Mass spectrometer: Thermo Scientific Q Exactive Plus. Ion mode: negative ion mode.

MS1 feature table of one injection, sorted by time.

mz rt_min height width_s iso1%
307.117 12.67 1.0e5 2 -
445.296 12.67 8.9e4 3 -
475.198 12.67 8.6e4 2 -
207.919 12.68 8.3e4 33 -
522.327 12.68 8.3e4 4 -
425.119 12.69 5.4e5 2 13
349.166 12.69 2.9e5 2 20
495.279 12.69 1.4e5 7 -
643.428 12.69 1.1e5 6 -
464.129 12.69 8.3e4 2 -
571.114 12.70 2.8e5 3 20
721.366 12.70 1.4e5 3 40
753.429 12.71 2.1e5 5 48
407.247 12.71 1.6e5 3 -
566.125 12.71 1.3e5 3 -
544.104 12.71 8.4e4 2 -
481.108 12.72 4.6e5 3 18
287.223 12.72 2.6e5 3 17
660.417 12.72 2.0e5 3 36
129.976 12.72 2.0e5 7 -
787.420 12.72 1.9e5 4 44
383.328 12.72 1.8e5 2 -
271.192 12.72 1.7e5 3 -
575.109 12.72 1.3e5 2 -
461.102 12.72 1.2e5 2 -
418.263 12.72 1.0e5 3 -
570.097 12.72 9.3e4 5 -
146.939 12.73 6.7e5 35 -
84.991 12.73 4.4e5 18 -
511.096 12.73 3.2e5 5 16
476.193 12.73 3.2e5 3 25
84.008 12.73 2.2e5 5 -
345.211 12.73 2.1e5 2 -
485.103 12.73 2.1e5 2 -
243.197 12.73 2.0e5 3 -
319.192 12.73 1.7e5 4 19
550.107 12.73 1.5e5 3 -
102.949 12.73 1.3e5 35 -
283.192 12.73 1.3e5 3 -
524.114 12.73 1.3e5 2 -
588.358 12.73 1.1e5 21 -
554.125 12.73 1.1e5 2 -
365.197 12.73 1.0e5 2 -
257.176 12.73 8.7e4 3 -
80.012 12.73 8.6e4 6 -
528.087 12.73 8.4e4 4 -
558.119 12.73 7.5e4 3 -
398.255 12.74 6.3e5 3 20
381.226 12.74 2.7e5 3 19
376.234 12.74 2.2e5 2 -
363.218 12.74 1.6e5 3 -
497.103 12.74 1.4e5 3 -
420.237 12.74 1.3e5 2 -
285.207 12.74 1.2e5 5 -
385.169 12.74 1.2e5 4 -
511.305 12.74 1.1e5 17 -
537.344 12.74 9.3e4 12 -
124.002 12.75 7.2e5 9 3
481.354 12.75 5.4e5 4 32
191.008 12.75 3.4e5 17 6
549.289 12.75 3.3e5 4 34
293.176 12.75 2.5e5 4 18
535.274 12.75 2.2e5 5 43
534.344 12.75 1.8e5 3 28
499.310 12.75 1.7e5 4 26
506.121 12.75 1.4e5 3 -
345.032 12.75 1.3e5 4 -
489.131 12.77 6.6e5 3 -
545.121 12.77 5.6e5 3 21
168.987 12.77 2.8e5 15 -
528.142 12.77 2.2e5 3 -
224.093 12.77 2.0e5 2 -
479.338 12.78 3.5e5 4 29
449.328 12.78 2.4e5 3 33
433.260 12.78 2.3e5 3 27
331.192 12.78 1.8e5 3 -
829.223 12.78 1.4e5 4 47
447.312 12.79 6.1e5 3 30
445.296 12.79 3.2e5 3 28
341.103 12.79 2.7e5 2 -
407.328 12.79 2.6e5 3 22
393.250 12.79 1.5e5 3 -
635.126 12.79 1.5e5 2 -
763.150 12.79 1.4e5 2 -
443.089 12.79 8.3e4 5 -
215.165 12.81 4.4e5 3 14
417.265 12.81 1.1e5 3 -
406.263 12.81 9.0e4 4 -
467.338 12.82 9.8e4 2 -
573.182 12.82 7.8e4 4 33
571.114 12.83 4.5e5 5 20
394.296 12.83 2.3e5 3 26
155.874 12.83 2.3e5 30 -
157.872 12.83 1.2e5 28 -
597.313 12.83 9.2e4 3 -
178.881 12.83 8.5e4 4 -
266.104 12.83 1.9e5 3 -
525.114 12.83 8.8e4 3 -
557.118 12.83 8.7e4 3 -
785.195 12.84 9.1e5 3 43
528.142 12.84 5.7e5 2 19
506.121 12.84 3.0e5 3 17
345.211 12.84 1.3e5 3 -
787.420 12.84 9.8e4 3 34
540.300 12.84 9.8e4 4 27
525.326 12.84 8.9e4 5 33
435.275 12.85 5.6e5 2 26
425.291 12.85 2.5e5 17 28
575.109 12.85 2.4e5 5 -
497.295 12.85 1.6e5 4 32
549.116 12.85 1.4e5 2 -
389.270 12.85 1.3e5 3 29
408.252 12.85 1.0e5 3 -
614.120 12.85 8.5e4 5 20
455.242 12.86 1.9e5 4 23
450.196 12.86 1.0e5 3 25
300.124 12.87 1.1e5 2 19
553.143 12.88 7.5e5 3 20
592.154 12.88 3.0e5 3 23
570.134 12.88 2.0e5 3 -
361.239 12.88 1.5e5 3 -
697.178 12.89 1.3e5 2 35
875.255 12.89 1.3e5 2 46
723.381 12.90 3.8e5 3 39
463.112 12.90 2.3e5 5 23
337.239 12.90 1.3e5 3 -
534.344 12.90 8.9e4 3 -
495.333 12.91 8.6e5 3 29
449.327 12.91 7.9e5 3 32
496.274 12.91 2.4e5 3 26
467.338 12.91 1.4e5 3 -
517.316 12.91 1.2e5 3 -
507.101 12.91 1.0e5 5 16
394.891 12.91 7.3e4 21 -
609.133 12.92 1.8e5 3 -
263.166 12.92 9.4e4 2 -
243.197 12.92 7.5e4 3 -
505.114 12.92 3.1e5 2 -
185.950 12.92 2.3e5 23 -
398.266 12.92 1.2e5 2 -
401.182 12.92 1.1e5 2 -
152.978 12.92 8.6e4 20 -
563.120 12.93 7.7e5 3 30
449.291 12.93 2.0e5 3 26
495.297 12.93 1.8e5 3 -
342.229 12.93 8.5e4 5 21
457.151 12.93 7.5e4 3 -
635.126 12.94 3.4e5 4 25
545.121 12.94 1.1e5 3 19
592.154 12.95 6.8e5 2 24
570.133 12.95 4.2e5 2 18
621.130 12.95 1.4e5 2 -
345.211 12.95 1.3e5 2 17
555.300 12.95 9.2e4 4 29
543.114 12.95 8.4e4 2 -
383.328 12.96 9.4e5 2 22
212.937 12.96 9.6e4 13 -
277.181 12.96 9.4e4 2 -
253.937 12.96 9.1e4 22 -
613.128 12.96 9.0e4 3 -
287.972 12.96 7.5e4 15 -
365.914 12.96 7.4e4 14 -
258.916 12.97 1.7e5 23 -
333.207 12.97 1.4e5 2 -
326.903 12.97 1.3e5 24 -
355.249 12.97 1.1e5 4 -
605.314 12.97 8.4e4 4 -
639.121 12.98 1.4e5 6 19
479.302 12.98 7.4e4 5 -
489.130 12.99 5.2e5 4 18
999.477 12.99 4.7e5 2 70
670.141 12.99 4.4e5 3 34
643.122 12.99 2.1e5 3 -
692.162 12.99 1.5e5 3 -
701.470 12.99 1.5e5 6 45
453.323 12.99 1.4e5 12 38
84.009 13.00 8.5e5 5 -
454.281 13.00 8.1e5 2 29
427.262 13.00 6.8e5 3 30
537.216 13.00 5.8e5 5 34
285.207 13.00 3.6e5 3 -
498.283 13.00 3.5e5 5 36
523.364 13.00 2.7e5 10 33
883.554 13.00 2.5e5 2 -
571.114 13.00 2.5e5 5 20
673.145 13.00 2.5e5 3 28
528.141 13.00 2.1e5 3 -
578.218 13.00 2.0e5 3 35
169.026 13.00 2.0e5 5 -
493.318 13.00 2.0e5 4 37
89.509 13.00 1.9e5 2 -
109.324 13.00 1.9e5 2 -
409.296 13.00 1.7e5 3 -
521.349 13.00 1.6e5 10 29
451.307 13.00 1.6e5 17 34
447.312 13.00 1.5e5 4 39
483.273 13.00 1.4e5 12 -
614.373 13.00 1.3e5 5 34
551.396 13.00 1.2e5 7 36
796.558 13.00 1.1e5 96 49
449.243 13.00 1.0e5 5 -
499.364 13.00 9.6e4 4 -
718.460 13.00 9.5e4 5 45
465.322 13.00 8.9e4 4 -
576.227 13.00 8.1e4 5 -
827.665 13.02 7.3e5 2 62
699.138 13.02 3.9e5 4 20
609.133 13.02 2.2e5 5 25
525.381 13.02 2.0e5 5 53
477.322 13.02 1.8e5 11 32
762.414 13.02 1.6e5 3 -
810.574 13.02 1.2e5 52 50
605.203 13.02 1.1e5 6 34
505.354 13.02 8.6e4 4 -
405.265 13.02 7.7e4 5 -
656.167 13.03 6.3e5 3 23
520.365 13.03 5.6e5 3 33
527.261 13.03 2.7e5 6 30
634.146 13.03 2.7e5 3 22
233.061 13.03 2.4e5 3 -
365.270 13.03 2.1e5 2 -
243.197 13.03 1.5e5 2 -
607.126 13.03 8.7e4 4 -
566.270 13.03 8.4e4 6 -
575.109 13.03 8.0e4 6 -
469.108 13.04 3.6e5 2 -
527.305 13.05 1.2e5 7 -
659.423 13.05 8.4e4 2 -
551.128 13.05 8.1e4 7 -
737.158 13.06 1.4e5 3 25
538.354 13.06 9.1e4 2 -
434.268 13.07 2.3e5 3 -
763.173 13.07 1.2e5 4 31
293.213 13.07 1.1e5 7 21
787.420 13.08 1.8e5 5 39
635.126 13.08 1.5e5 6 22
431.317 13.08 8.0e4 7 37
553.143 13.08 9.8e5 3 20
592.154 13.08 4.2e5 3 22
409.344 13.08 3.4e5 3 29
383.242 13.08 3.0e5 3 -
400.270 13.08 2.5e5 3 -
570.133 13.08 2.4e5 3 17
564.331 13.08 2.3e5 3 29
555.300 13.08 2.1e5 4 29
229.145 13.08 1.7e5 3 -
309.207 13.08 1.3e5 5 20
467.338 13.08 8.7e4 3 -
422.253 13.08 7.5e4 3 -
313.079 13.10 8.4e5 3 -
389.270 13.10 8.4e5 3 23
681.168 13.10 5.7e5 4 29
457.258 13.10 4.9e5 3 26
474.286 13.10 2.9e5 4 -
476.278 13.10 2.9e5 4 25
720.179 13.10 2.8e5 4 -
698.158 13.10 1.5e5 3 -
314.078 13.10 1.3e5 3 -
91.022 13.10 1.0e5 3 -
241.181 13.10 9.7e4 3 -
496.268 13.10 8.8e4 3 -
525.245 13.10 8.7e4 3 -
535.201 13.10 7.8e4 3 -
101.981 13.11 5.1e5 27 -
699.381 13.11 2.4e5 3 37
519.130 13.11 1.8e5 3 -
334.206 13.11 1.1e5 4 -
300.067 13.11 8.1e4 3 -
801.194 13.11 7.8e4 4 -
639.121 13.11 7.5e4 5 -
572.132 13.13 9.0e5 2 22
550.111 13.13 5.1e5 2 -
444.333 13.13 2.5e5 3 -
192.929 13.13 1.5e5 26 -
827.188 13.13 8.3e4 4 -
601.109 13.13 8.1e4 2 -
255.233 13.13 7.3e4 3 -
365.270 13.14 1.4e5 3 -
699.138 13.14 1.2e5 5 29
253.937 13.14 1.0e5 25 -
185.950 13.15 2.2e5 26 -
443.349 13.15 1.9e5 3 25
258.916 13.15 1.6e5 27 -
535.310 13.16 6.5e5 5 34
784.214 13.16 1.2e5 3 -
433.332 13.16 1.1e5 4 33
467.301 13.16 1.0e5 3 -
392.263 13.16 1.0e5 3 31
685.143 13.16 9.0e4 3 -
656.166 13.17 4.7e5 3 26
634.146 13.17 2.7e5 3 20
575.120 13.17 2.3e5 2 31
452.278 13.17 1.8e5 3 -
762.192 13.17 7.9e4 3 -
693.331 13.18 5.9e5 2 33
642.334 13.18 5.8e5 2 32
615.315 13.18 2.1e5 2 -
732.343 13.18 1.9e5 3 30
845.543 13.18 9.7e4 2 -
761.341 13.18 9.7e4 2 -
697.275 13.18 8.9e4 3 -
509.297 13.18 8.5e4 3 -
323.223 13.18 7.7e4 2 -
333.136 13.19 1.5e5 5 17
559.312 13.19 1.0e5 3 -
146.924 13.19 9.6e4 64 -
614.123 13.20 4.6e5 3 -
540.331 13.20 3.4e5 3 -
787.420 13.20 2.3e5 3 46
277.145 13.20 2.0e5 4 -
493.317 13.20 1.7e5 4 -
665.120 13.20 1.1e5 3 -
763.172 13.20 1.1e5 5 26
515.299 13.20 1.1e5 4 43
372.146 13.20 9.3e4 5 19
609.401 13.20 8.1e4 7 29
532.328 13.20 7.4e4 2 -
499.310 13.22 9.0e5 4 32
520.365 13.22 3.5e5 4 29
464.160 13.22 3.4e5 3 26
425.149 13.22 2.1e5 3 -
361.133 13.22 1.5e5 2 -
407.139 13.22 1.4e5 2 -
347.223 13.22 9.3e4 2 -
498.343 13.22 8.4e4 3 -
379.144 13.22 8.4e4 2 -
241.181 13.22 7.6e4 3 -
681.168 13.23 7.8e5 6 22
720.179 13.23 3.8e5 5 20
517.315 13.23 2.4e5 3 36
534.344 13.23 2.0e5 3 26
698.158 13.23 2.0e5 5 20
311.223 13.24 1.6e5 4 19
358.260 13.24 7.7e4 3 -
270.208 13.25 8.4e5 5 16
297.153 13.25 8.0e5 14 16
700.156 13.25 7.2e5 2 26
678.135 13.25 3.8e5 2 -
541.320 13.25 2.5e5 5 33
738.392 13.25 1.5e5 3 38
527.305 13.25 1.4e5 12 31
767.391 13.25 1.2e5 3 -
341.245 13.25 1.0e5 2 -
729.132 13.25 9.0e4 2 -
693.331 13.27 6.6e5 2 31
642.334 13.27 4.3e5 2 37
732.343 13.27 1.9e5 2 39
615.315 13.27 1.8e5 2 37
761.341 13.27 1.1e5 2 36
697.274 13.27 9.9e4 2 -
341.270 13.27 7.6e4 7 31
550.111 13.27 1.6e5 5 -
745.180 13.28 4.2e5 6 28
784.214 13.28 2.3e5 5 28
762.193 13.28 1.5e5 5 21
759.533 13.28 1.3e5 7 44
538.179 13.28 8.1e4 3 33
452.278 13.30 9.1e5 3 23
725.396 13.30 1.0e5 3 41
223.029 13.30 1.0e5 3 -
725.158 13.31 7.0e5 3 26
764.191 13.31 3.7e5 2 27
742.148 13.31 1.9e5 2 22
510.289 13.31 1.4e5 5 30
339.215 13.32 5.0e5 3 18
572.131 13.32 2.4e5 4 23
407.203 13.32 1.4e5 2 -
269.212 13.32 1.0e5 7 16
479.338 13.33 4.6e5 5 34
809.216 13.33 2.3e5 5 27
848.253 13.33 1.1e5 5 35
371.153 13.33 9.0e4 2 -
826.207 13.33 7.7e4 4 -
614.123 13.33 6.2e5 5 19
449.327 13.33 3.1e5 3 30
579.341 13.33 1.5e5 3 -
608.318 13.33 1.3e5 3 26
587.104 13.33 1.3e5 4 21
665.120 13.33 7.8e4 5 -
465.322 13.34 2.2e5 3 33
191.008 13.35 4.3e5 25 -
789.193 13.35 2.7e5 3 29
828.205 13.35 1.9e5 2 24
363.215 13.35 1.5e5 3 19
267.197 13.35 1.5e5 2 -
806.184 13.35 8.5e4 3 27
845.243 13.36 4.3e5 3 46
313.239 13.36 8.2e4 3 -
520.365 13.37 1.1e5 3 -
394.891 13.37 8.8e4 25 -
258.995 13.37 7.4e4 22 -
316.948 13.38 9.7e4 22 -
326.982 13.38 8.9e4 12 -
365.914 13.38 8.5e4 25 -
373.296 13.38 8.2e4 3 19
399.275 13.38 8.0e4 2 -
678.136 13.39 6.5e5 4 21
151.997 13.39 2.2e5 24 -
571.140 13.39 1.3e5 2 -
729.133 13.39 1.2e5 5 -
